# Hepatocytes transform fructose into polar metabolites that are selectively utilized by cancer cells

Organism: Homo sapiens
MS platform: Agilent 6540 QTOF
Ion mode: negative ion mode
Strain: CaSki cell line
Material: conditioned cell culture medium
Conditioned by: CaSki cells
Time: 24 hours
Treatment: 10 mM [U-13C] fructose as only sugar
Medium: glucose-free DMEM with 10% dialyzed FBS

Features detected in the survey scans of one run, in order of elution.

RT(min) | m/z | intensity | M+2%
20.57 | 258.915 | 1.1e3 | -
20.57 | 426.848 | 1.0e3 | -
20.57 | 548.832 | 9.6e2 | -
20.57 | 760.758 | 6.9e2 | -
20.57 | 58.031 | 5.7e2 | -
20.59 | 1301.556 | 6.5e2 | -
20.60 | 981.999 | 7.4e2 | -
20.60 | 1191.280 | 6.7e2 | -
20.60 | 580.810 | 6.4e2 | -
20.60 | 373.870 | 6.1e2 | -
20.62 | 324.884 | 1.1e3 | -
20.62 | 166.055 | 9.9e2 | -
20.62 | 878.220 | 8.9e2 | -
20.62 | 116.934 | 8.3e2 | -
20.62 | 490.965 | 7.9e2 | -
20.62 | 1179.113 | 6.5e2 | -
20.62 | 180.988 | 5.4e2 | -
20.64 | 124.975 | 1.6e3 | -
20.64 | 196.941 | 1.3e3 | -
20.64 | 393.865 | 1.1e3 | -
20.64 | 430.854 | 8.7e2 | -
20.64 | 1109.661 | 6.1e2 | -
20.64 | 1072.330 | 5.5e2 | -
20.65 | 825.223 | 1.1e3 | -
20.65 | 873.724 | 6.7e2 | -
20.65 | 536.820 | 6.7e2 | -
20.65 | 325.184 | 5.7e2 | -
20.65 | 1213.274 | 5.7e2 | -
20.65 | 1120.960 | 5.4e2 | -
20.67 | 825.065 | 1.1e3 | -
20.67 | 107.936 | 1.1e3 | -
20.67 | 324.890 | 9.5e2 | -
20.67 | 1037.148 | 9.1e2 | -
20.67 | 931.355 | 6.7e2 | -
20.69 | 739.765 | 9.7e2 | -
20.69 | 1037.161 | 8.1e2 | -
20.69 | 1222.600 | 7.6e2 | -
20.70 | 931.179 | 1.0e3 | -
20.70 | 194.872 | 7.9e2 | -
20.70 | 944.352 | 6.0e2 | -
20.72 | 185.975 | 1.7e3 | -
20.72 | 258.919 | 8.9e2 | -
20.74 | 1120.634 | 1.2e3 | -
20.74 | 186.976 | 1.0e3 | -
20.74 | 280.981 | 8.4e2 | -
20.74 | 134.977 | 6.4e2 | -
20.74 | 236.933 | 5.4e2 | -
20.75 | 1182.625 | 9.3e2 | -
20.75 | 1014.980 | 8.8e2 | -
20.75 | 364.886 | 8.8e2 | -
20.75 | 898.712 | 8.3e2 | -
20.75 | 294.178 | 8.2e2 | -
20.75 | 196.869 | 8.0e2 | -
20.77 | 182.993 | 1.2e3 | -
20.77 | 984.186 | 8.3e2 | -
20.79 | 185.082 | 1.9e3 | -
20.79 | 547.832 | 1.8e3 | -
20.79 | 449.864 | 6.3e2 | -
20.79 | 91.023 | 5.6e2 | -
20.80 | 112.987 | 1.1e3 | -
20.80 | 719.091 | 8.2e2 | -
20.80 | 430.848 | 8.0e2 | -
20.80 | 1184.619 | 6.8e2 | -
20.80 | 449.856 | 6.4e2 | -
20.80 | 838.373 | 5.6e2 | -
20.82 | 284.273 | 1.2e3 | -
20.82 | 931.196 | 1.2e3 | -
20.82 | 909.052 | 8.4e2 | -
20.82 | 813.747 | 8.1e2 | -
20.82 | 325.186 | 7.0e2 | -
20.82 | 1107.306 | 7.0e2 | -
20.82 | 1301.557 | 6.8e2 | -
20.82 | 1222.094 | 5.8e2 | -
20.82 | 590.813 | 5.6e2 | -
20.84 | 107.934 | 8.3e2 | -
20.84 | 984.179 | 7.5e2 | -
20.84 | 59.001 | 6.4e2 | -
20.84 | 309.956 | 5.9e2 | -
20.85 | 328.911 | 1.2e3 | -
20.85 | 696.779 | 1.0e3 | -
20.85 | 825.387 | 9.1e2 | -
20.85 | 817.410 | 7.8e2 | -
20.85 | 373.867 | 6.7e2 | -
20.87 | 979.343 | 1.2e3 | -
20.87 | 860.384 | 9.2e2 | -
20.87 | 273.929 | 6.9e2 | -
20.87 | 163.067 | 6.9e2 | -
20.87 | 1072.300 | 5.8e2 | -
20.87 | 1285.068 | 5.4e2 | -
20.89 | 143.038 | 1.0e3 | -
20.89 | 1015.001 | 8.4e2 | -
20.89 | 428.841 | 6.7e2 | -
20.90 | 873.385 | 1.9e3 | -
20.90 | 426.845 | 1.2e3 | -
20.90 | 131.969 | 1.0e3 | -
20.90 | 1071.985 | 9.6e2 | -
20.90 | 346.875 | 9.3e2 | -
20.90 | 1001.672 | 7.4e2 | -
20.90 | 919.700 | 7.0e2 | -
20.90 | 1301.578 | 6.9e2 | -
20.90 | 444.980 | 6.8e2 | -
20.90 | 895.706 | 6.7e2 | -
20.92 | 1098.661 | 1.6e3 | -
20.92 | 368.040 | 1.4e3 | -
20.92 | 1049.993 | 1.1e3 | -
20.92 | 972.694 | 1.0e3 | -
20.92 | 845.736 | 9.9e2 | -
20.94 | 1226.607 | 9.0e2 | -
20.94 | 789.745 | 7.3e2 | -
20.94 | 873.722 | 6.7e2 | -
20.95 | 666.782 | 1.5e3 | -
20.95 | 277.929 | 1.3e3 | -
20.95 | 309.949 | 9.1e2 | -
20.95 | 683.781 | 7.3e2 | -
20.95 | 1191.278 | 6.8e2 | -
20.95 | 984.676 | 6.0e2 | -
20.97 | 878.213 | 1.2e3 | -
20.97 | 1155.954 | 8.8e2 | -
20.99 | 772.250 | 1.7e3 | -
20.99 | 269.956 | 9.1e2 | -
20.99 | 116.935 | 7.0e2 | -
20.99 | 898.706 | 7.0e2 | -
20.99 | 692.789 | 5.9e2 | -
21.00 | 944.025 | 1.5e3 | -
21.00 | 931.203 | 1.1e3 | -
21.00 | 186.975 | 1.0e3 | -
21.00 | 931.360 | 8.0e2 | -
21.00 | 754.422 | 7.6e2 | -
21.02 | 256.239 | 1.1e3 | -
21.02 | 1117.655 | 9.4e2 | -
21.02 | 1085.317 | 8.8e2 | -
21.02 | 273.926 | 7.9e2 | -
21.02 | 874.060 | 5.6e2 | -
21.04 | 838.402 | 7.0e2 | -
21.04 | 803.410 | 6.8e2 | -
21.04 | 944.360 | 6.5e2 | -
21.04 | 1110.636 | 5.7e2 | -
21.04 | 1258.596 | 5.4e2 | -
21.05 | 767.419 | 1.7e3 | -
21.05 | 966.017 | 1.4e3 | -
21.05 | 666.792 | 1.3e3 | -
21.05 | 165.976 | 1.1e3 | -
21.05 | 1038.664 | 9.3e2 | -
21.05 | 910.717 | 7.7e2 | -
21.05 | 417.854 | 6.8e2 | -
21.05 | 1085.654 | 5.8e2 | -
21.07 | 719.770 | 1.8e3 | -
21.07 | 123.972 | 1.7e3 | -
21.07 | 825.053 | 1.7e3 | -
21.07 | 151.000 | 1.0e3 | -
21.07 | 760.759 | 8.7e2 | -
21.07 | 446.848 | 8.3e2 | -
21.07 | 1107.296 | 8.1e2 | -
21.07 | 817.402 | 7.3e2 | -
21.09 | 185.081 | 1.9e3 | -
21.09 | 931.191 | 1.3e3 | -
21.09 | 143.034 | 1.3e3 | -
21.09 | 548.839 | 9.7e2 | -
21.09 | 324.982 | 8.8e2 | -
21.09 | 338.905 | 6.0e2 | -
21.10 | 114.937 | 1.6e3 | -
21.10 | 348.040 | 1.6e3 | -
21.10 | 898.212 | 1.2e3 | -
21.10 | 895.714 | 9.2e2 | -
21.10 | 707.777 | 8.7e2 | -
21.10 | 648.117 | 7.9e2 | -
21.10 | 536.826 | 6.8e2 | -
21.10 | 601.807 | 6.7e2 | -
21.12 | 895.374 | 1.9e3 | -
21.12 | 185.972 | 1.7e3 | -
21.12 | 739.764 | 1.3e3 | -
21.12 | 813.749 | 1.0e3 | -
21.12 | 719.094 | 9.3e2 | -
21.12 | 61.059 | 7.0e2 | -
21.12 | 490.967 | 6.6e2 | -
21.12 | 293.925 | 6.3e2 | -
21.14 | 789.739 | 1.0e3 | -
21.14 | 878.716 | 8.8e2 | -
21.14 | 767.753 | 8.0e2 | -
21.14 | 909.021 | 7.2e2 | -
21.14 | 1177.944 | 6.8e2 | -
21.14 | 860.714 | 6.6e2 | -
21.14 | 838.730 | 6.5e2 | -
21.14 | 227.202 | 5.9e2 | -
21.15 | 825.059 | 1.8e3 | -
21.15 | 792.246 | 1.6e3 | -
21.15 | 430.850 | 7.1e2 | -
21.15 | 720.766 | 6.5e2 | -
21.15 | 966.681 | 6.3e2 | -
21.15 | 665.988 | 6.2e2 | -
21.17 | 825.232 | 1.7e3 | -
21.17 | 772.749 | 1.2e3 | -
21.17 | 696.778 | 1.1e3 | -
21.17 | 825.395 | 9.8e2 | -
21.17 | 1016.691 | 8.5e2 | -
21.17 | 485.856 | 7.7e2 | -
21.17 | 258.918 | 7.5e2 | -
21.17 | 194.871 | 7.3e2 | -
21.17 | 1099.661 | 6.2e2 | -
21.19 | 150.997 | 1.4e3 | -
21.19 | 143.034 | 1.3e3 | -
21.19 | 909.718 | 1.2e3 | -
21.19 | 1131.638 | 9.7e2 | -
21.19 | 972.686 | 9.1e2 | -
21.19 | 1109.653 | 7.2e2 | -
21.19 | 280.985 | 6.6e2 | -
21.19 | 180.992 | 5.9e2 | -
21.19 | 754.759 | 5.8e2 | -
21.20 | 732.098 | 1.6e3 | -
21.20 | 931.019 | 1.4e3 | -
21.20 | 237.935 | 1.3e3 | -
21.20 | 866.724 | 1.0e3 | -
21.20 | 898.717 | 7.8e2 | -
21.20 | 732.416 | 6.6e2 | -
21.20 | 1222.622 | 5.7e2 | -
21.22 | 590.818 | 8.4e2 | -
21.22 | 134.975 | 7.2e2 | -
21.22 | 1226.586 | 5.9e2 | -
21.22 | 944.371 | 5.8e2 | -
21.24 | 123.972 | 1.9e3 | -
21.24 | 772.255 | 1.6e3 | -
21.24 | 739.772 | 1.2e3 | -
21.24 | 951.698 | 9.3e2 | -
21.24 | 1195.607 | 8.2e2 | -
21.24 | 163.994 | 6.9e2 | -
21.24 | 350.873 | 6.2e2 | -
21.24 | 896.036 | 5.9e2 | -
21.25 | 792.748 | 1.2e3 | -
21.25 | 364.882 | 1.1e3 | -
21.25 | 203.992 | 1.0e3 | -
21.27 | 772.249 | 1.6e3 | -
21.27 | 258.915 | 9.6e2 | -
21.27 | 873.708 | 8.1e2 | -
21.27 | 971.691 | 8.0e2 | -
21.27 | 732.432 | 6.8e2 | -
21.27 | 1163.623 | 6.6e2 | -
21.27 | 490.963 | 6.0e2 | -
21.27 | 1072.310 | 5.4e2 | -
21.29 | 686.785 | 1.4e3 | -
21.29 | 580.316 | 1.3e3 | -
21.29 | 165.976 | 8.2e2 | -
21.29 | 746.755 | 7.2e2 | -
21.29 | 58.030 | 6.9e2 | -
21.29 | 919.705 | 6.1e2 | -
21.29 | 121.998 | 5.5e2 | -
21.30 | 250.943 | 1.6e3 | -
21.30 | 633.804 | 1.1e3 | -
21.30 | 449.865 | 8.8e2 | -
21.30 | 852.728 | 7.7e2 | -
21.30 | 284.270 | 7.5e2 | -
21.30 | 860.720 | 6.8e2 | -
21.30 | 150.095 | 6.4e2 | -
21.30 | 1222.602 | 6.0e2 | -
21.32 | 182.991 | 1.9e3 | -
21.32 | 732.093 | 1.7e3 | -
21.32 | 194.992 | 1.6e3 | -
21.32 | 328.908 | 1.3e3 | -
21.32 | 186.977 | 9.8e2 | -
21.32 | 683.777 | 7.9e2 | -
21.32 | 373.868 | 6.7e2 | -
21.32 | 1118.658 | 5.9e2 | -
21.32 | 1184.618 | 5.6e2 | -
21.34 | 666.783 | 1.5e3 | -
21.34 | 277.928 | 1.4e3 | -
21.34 | 1050.003 | 1.1e3 | -
21.34 | 269.960 | 9.7e2 | -
21.34 | 479.838 | 7.2e2 | -
21.34 | 454.361 | 6.5e2 | -
21.35 | 789.747 | 1.1e3 | -
21.35 | 1038.669 | 9.5e2 | -
21.35 | 951.195 | 8.8e2 | -
21.35 | 196.869 | 8.2e2 | -
21.35 | 1001.662 | 7.3e2 | -
21.35 | 653.802 | 5.7e2 | -
21.37 | 1076.654 | 8.3e2 | -
21.37 | 203.993 | 7.3e2 | -
21.37 | 910.727 | 6.7e2 | -
21.37 | 536.824 | 6.7e2 | -
21.37 | 1213.259 | 6.3e2 | -
21.37 | 1311.571 | 6.0e2 | -
21.39 | 1015.684 | 1.6e3 | -
21.39 | 106.006 | 1.1e3 | -
21.39 | 860.393 | 7.8e2 | -
21.39 | 194.875 | 6.9e2 | -
21.39 | 182.929 | 6.5e2 | -
21.40 | 614.807 | 1.4e3 | -
21.40 | 803.074 | 7.2e2 | -
21.40 | 1155.955 | 6.6e2 | -
21.40 | 393.867 | 6.5e2 | -
21.40 | 692.791 | 6.2e2 | -
21.40 | 1258.569 | 5.4e2 | -
21.42 | 536.814 | 7.5e2 | -
21.42 | 330.907 | 7.3e2 | -
21.44 | 185.081 | 1.8e3 | -
21.44 | 230.985 | 1.2e3 | -
21.44 | 931.363 | 8.6e2 | -
21.44 | 1275.071 | 8.4e2 | -
21.44 | 813.738 | 7.9e2 | -
21.44 | 294.182 | 7.3e2 | -
21.44 | 754.418 | 7.3e2 | -
21.44 | 59.003 | 6.3e2 | -
21.44 | 485.863 | 5.6e2 | -
21.45 | 817.407 | 8.2e2 | -
21.45 | 838.400 | 7.0e2 | -
21.45 | 196.872 | 6.6e2 | -
21.45 | 1004.678 | 6.2e2 | -
21.45 | 163.996 | 6.1e2 | -
21.45 | 1191.277 | 5.7e2 | -
21.45 | 888.048 | 5.5e2 | -
21.47 | 732.102 | 1.5e3 | -
21.47 | 825.043 | 1.4e3 | -
21.47 | 895.707 | 8.0e2 | -
21.47 | 61.057 | 6.7e2 | -
21.47 | 1354.554 | 6.6e2 | -
21.47 | 134.974 | 6.4e2 | -
21.47 | 180.992 | 5.7e2 | -
21.47 | 1099.670 | 5.5e2 | -
21.49 | 1107.301 | 8.4e2 | -
21.49 | 324.980 | 7.6e2 | -
21.50 | 825.055 | 1.2e3 | -
21.50 | 343.900 | 1.1e3 | -
21.50 | 1301.573 | 9.0e2 | -
21.50 | 966.352 | 7.9e2 | -
21.50 | 1179.120 | 7.3e2 | -
21.50 | 258.918 | 6.4e2 | -
21.52 | 825.401 | 9.4e2 | -
21.52 | 59.000 | 8.2e2 | -
21.52 | 719.093 | 7.8e2 | -
21.52 | 648.115 | 6.1e2 | -
21.52 | 984.677 | 6.1e2 | -
21.52 | 1090.138 | 5.4e2 | -
21.54 | 772.758 | 8.9e2 | -
21.54 | 269.954 | 8.3e2 | -
21.54 | 494.979 | 6.8e2 | -
21.54 | 456.838 | 5.7e2 | -
21.54 | 446.846 | 5.5e2 | -
21.55 | 237.935 | 1.2e3 | -
21.55 | 696.768 | 9.7e2 | -
21.55 | 1016.682 | 7.9e2 | -
21.55 | 1285.070 | 6.9e2 | -
21.55 | 860.734 | 6.1e2 | -
21.57 | 1037.136 | 1.0e3 | -
21.57 | 909.375 | 6.1e2 | -
21.57 | 944.363 | 5.8e2 | -
21.59 | 789.413 | 1.4e3 | -
21.59 | 174.958 | 1.1e3 | -
21.59 | 951.698 | 7.3e2 | -
21.59 | 898.701 | 6.4e2 | -
21.59 | 838.728 | 5.8e2 | -
21.59 | 923.355 | 5.5e2 | -
21.60 | 185.081 | 1.9e3 | -
21.60 | 123.972 | 1.7e3 | -
21.60 | 895.381 | 1.1e3 | -
21.60 | 719.422 | 7.8e2 | -
21.60 | 273.927 | 6.9e2 | -
21.60 | 428.846 | 6.7e2 | -
21.60 | 1226.613 | 6.4e2 | -
21.60 | 1191.265 | 5.7e2 | -
21.60 | 163.990 | 5.4e2 | -
21.62 | 324.975 | 8.7e2 | -
21.62 | 1001.670 | 6.8e2 | -
21.64 | 348.039 | 1.4e3 | -
21.64 | 174.961 | 1.1e3 | -
21.65 | 328.905 | 1.2e3 | -
21.65 | 719.091 | 8.1e2 | -
21.65 | 116.946 | 7.2e2 | -
21.65 | 1258.598 | 7.1e2 | -
21.65 | 204.918 | 7.0e2 | -
21.65 | 485.856 | 6.1e2 | -
21.65 | 1050.664 | 5.5e2 | -
21.65 | 461.906 | 5.5e2 | -
21.67 | 131.969 | 9.7e2 | -
21.69 | 134.974 | 6.4e2 | -
21.69 | 817.406 | 5.8e2 | -
21.70 | 338.916 | 9.4e2 | -
21.70 | 135.947 | 6.9e2 | -
21.70 | 898.721 | 6.6e2 | -
21.70 | 1163.606 | 6.0e2 | -
21.70 | 1190.096 | 5.8e2 | -
21.70 | 860.716 | 5.8e2 | -
21.72 | 825.220 | 1.2e3 | -
21.72 | 772.746 | 7.5e2 | -
21.72 | 845.731 | 7.5e2 | -
21.74 | 393.869 | 6.9e2 | -
21.74 | 860.395 | 6.3e2 | -
21.75 | 182.990 | 1.7e3 | -
21.75 | 123.972 | 1.6e3 | -
21.75 | 428.838 | 7.4e2 | -
21.77 | 149.001 | 7.1e2 | -
21.77 | 355.869 | 6.1e2 | -
21.79 | 972.692 | 7.1e2 | -
21.79 | 803.072 | 5.7e2 | -
21.80 | 789.739 | 6.2e2 | -
21.82 | 61.058 | 7.5e2 | -
21.82 | 122.000 | 6.7e2 | -
21.82 | 1117.636 | 6.5e2 | -
21.82 | 309.956 | 6.5e2 | -
21.84 | 356.909 | 1.7e3 | -
21.84 | 310.884 | 1.0e3 | -
21.84 | 449.861 | 5.8e2 | -
21.87 | 1050.328 | 7.3e2 | -
21.92 | 194.869 | 7.1e2 | -
21.92 | 1184.621 | 6.2e2 | -
